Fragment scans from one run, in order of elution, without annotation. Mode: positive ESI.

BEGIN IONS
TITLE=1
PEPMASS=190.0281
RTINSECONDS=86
89.0034 73
116.0187 308
144.0175 415
145.0205 36
162.0301 999
163.0334 87
END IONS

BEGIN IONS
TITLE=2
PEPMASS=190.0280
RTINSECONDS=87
89.0036 86
116.0187 301
144.0175 373
145.0207 39
162.0302 999
163.0337 80
END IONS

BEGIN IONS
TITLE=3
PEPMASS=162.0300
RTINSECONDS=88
64.9992 44
89.0030 161
92.0158 53
94.0287 42
116.0185 545
117.0231 62
144.0178 344
162.0300 999
END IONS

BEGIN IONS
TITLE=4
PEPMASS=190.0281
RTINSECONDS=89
89.0035 92
116.0187 310
144.0174 364
145.0208 32
162.0301 999
163.0334 78
END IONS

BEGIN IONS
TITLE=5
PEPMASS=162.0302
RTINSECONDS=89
89.0044 107
92.0150 43
116.0192 522
117.0250 49
120.0155 58
144.0171 205
162.0299 999
END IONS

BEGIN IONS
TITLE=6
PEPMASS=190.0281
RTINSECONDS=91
89.0033 100
116.0185 301
144.0174 373
145.0207 39
162.0302 999
163.0328 76
END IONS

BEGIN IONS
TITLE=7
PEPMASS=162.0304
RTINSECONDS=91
89.0034 281
94.0308 65
116.0196 613
120.0104 50
129.0168 50
144.0164 458
162.0303 999
END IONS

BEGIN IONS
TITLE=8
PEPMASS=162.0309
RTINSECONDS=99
89.0032 147
116.0180 488
120.0155 73
144.0185 358
145.0194 46
162.0308 999
END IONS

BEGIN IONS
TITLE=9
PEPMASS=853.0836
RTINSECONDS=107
232.0399 999
233.0438 176
622.0364 39
644.0106 174
END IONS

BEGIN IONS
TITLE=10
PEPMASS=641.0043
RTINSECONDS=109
602.0245 999
641.0006 187
END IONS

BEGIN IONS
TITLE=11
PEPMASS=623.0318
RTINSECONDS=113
289.9305 62
331.9437 127
351.9510 64
393.9625 206
413.9715 126
415.9662 130
455.9823 180
457.9778 54
475.9893 199
477.9850 343
540.0039 910
541.0048 90
558.0145 284
623.0320 999
END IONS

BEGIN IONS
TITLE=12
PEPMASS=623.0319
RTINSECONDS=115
289.9280 50
331.9426 99
351.9498 72
393.9627 174
413.9699 128
415.9660 112
455.9828 175
457.9785 47
475.9895 191
477.9846 318
540.0031 817
541.0052 83
558.0147 269
623.0320 999
END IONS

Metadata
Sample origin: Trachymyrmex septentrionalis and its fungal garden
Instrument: impact HD
Extract: dichloromethane:methanol 2:1
Chamber: top
Material: fungus garden
Latitude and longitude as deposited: 34.69 N, 78.62 W
Data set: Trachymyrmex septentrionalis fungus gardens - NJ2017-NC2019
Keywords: Trachymyrmex septentrionalis, Fungus garden, Fungus-growing ants
